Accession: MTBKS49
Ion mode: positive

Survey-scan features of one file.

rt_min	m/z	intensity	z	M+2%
4.62	706.132	3.2e2	-	-
4.62	1243.283	2.6e2	1	66
4.63	465.113	6.4e2	1	-
4.63	560.075	4.4e2	1	58
4.63	303.054	2.5e2	-	-
4.63	609.180	7.5e3	-	-
4.65	438.232	3.6e3	-	-
4.65	439.243	1.4e3	1	3
4.68	558.284	8.5e2	1	-
4.69	498.257	3.5e3	1	-
4.69	322.214	2.8e2	-	-
4.71	347.002	3.4e2	1	52
4.72	528.272	1.8e3	1	9
4.73	188.111	2.9e2	-	-
4.74	355.118	4.8e2	1	-
4.74	563.074	2.6e2	1	47
4.76	468.246	3.1e3	1	7
4.80	541.185	5.0e2	1	19
4.82	903.159	3.6e2	-	-
4.82	319.029	3.0e2	-	-
4.83	737.091	2.6e3	1	48
4.83	207.053	2.0e3	-	-
4.83	1077.175	1.1e3	1	51
4.83	340.078	6.5e2	-	-
4.83	735.091	4.4e2	1	-
4.83	341.086	3.3e2	1	-
4.83	1075.177	3.1e2	1	-
4.83	1417.261	2.7e2	1	72
4.84	208.070	7.8e2	-	-
4.84	394.043	7.3e2	-	-
4.84	225.075	6.6e2	1	-
4.84	438.035	4.5e2	1	44
4.84	353.018	4.3e2	-	-
4.84	397.011	3.8e2	-	-
4.84	396.040	3.0e2	-	-
4.84	175.039	3.0e2	1	-
4.84	339.071	2.6e2	-	-
4.84	207.489	2.6e2	-	-
4.84	323.076	2.4e2	-	-
4.85	499.256	3.1e3	-	-
4.85	500.270	8.0e2	-	-
4.85	231.976	3.3e2	-	-
4.85	322.213	3.3e2	1	-
4.86	177.055	2.8e2	-	-
4.87	365.170	2.8e2	-	-
4.91	182.191	4.1e2	1	-
4.91	397.005	1.1e3	1	46
4.91	739.091	5.3e2	-	-
4.91	738.097	3.6e2	-	-
4.93	574.038	1.3e3	1	53
4.94	350.115	1.3e3	1	-
4.94	114.033	1.0e3	-	-
4.94	160.043	3.6e2	-	-
4.94	180.034	3.3e2	1	-
4.94	179.040	2.9e2	-	-
4.94	119.054	2.6e2	-	-
4.95	205.991	6.3e2	2	-
4.95	279.961	6.1e2	1	56
4.95	206.991	4.0e2	-	-
4.95	456.990	2.9e2	-	-
4.99	1060.424	1.5e3	1	22
4.99	736.314	5.3e2	1	17
4.99	449.110	3.0e2	-	-
5.00	573.275	4.9e2	1	9
5.00	544.267	2.6e2	-	-
5.00	558.666	2.5e2	2	-
5.05	303.051	2.5e2	1	-
5.06	474.043	3.4e2	-	-
5.07	479.119	7.0e2	1	-
5.07	317.065	4.7e2	-	-
5.24	747.332	4.7e2	1	14
5.37	575.179	4.3e2	1	-
5.39	898.369	7.4e2	1	19
5.39	115.965	4.0e2	-	-
5.52	722.296	5.8e3	1	12
5.52	530.252	1.2e3	1	8
5.52	720.283	4.9e2	1	-
5.52	389.603	2.7e2	2	-
5.53	193.049	2.9e2	1	-
5.54	457.209	3.3e2	1	-
5.55	692.289	4.6e2	1	16
5.67	603.285	1.3e3	1	12
5.67	777.340	3.0e2	1	15
5.68	665.286	6.0e2	1	-
5.68	649.289	4.7e2	1	18
5.69	369.117	6.6e2	1	-
5.70	457.209	3.1e2	1	-
5.82	192.050	5.1e2	-	-
5.86	758.299	7.9e2	1	-
5.87	774.274	4.2e2	-	-
5.88	1471.623	2.3e3	1	43
5.88	739.325	2.0e3	1	-
5.88	764.270	1.4e3	2	-
5.88	396.610	1.1e3	2	-
5.88	193.048	8.9e2	1	-
5.88	1527.545	5.2e2	1	69
5.88	739.028	4.1e2	-	-
5.88	207.065	4.1e2	1	-
5.88	1131.921	3.6e2	2	-
5.88	1493.610	3.3e2	1	50
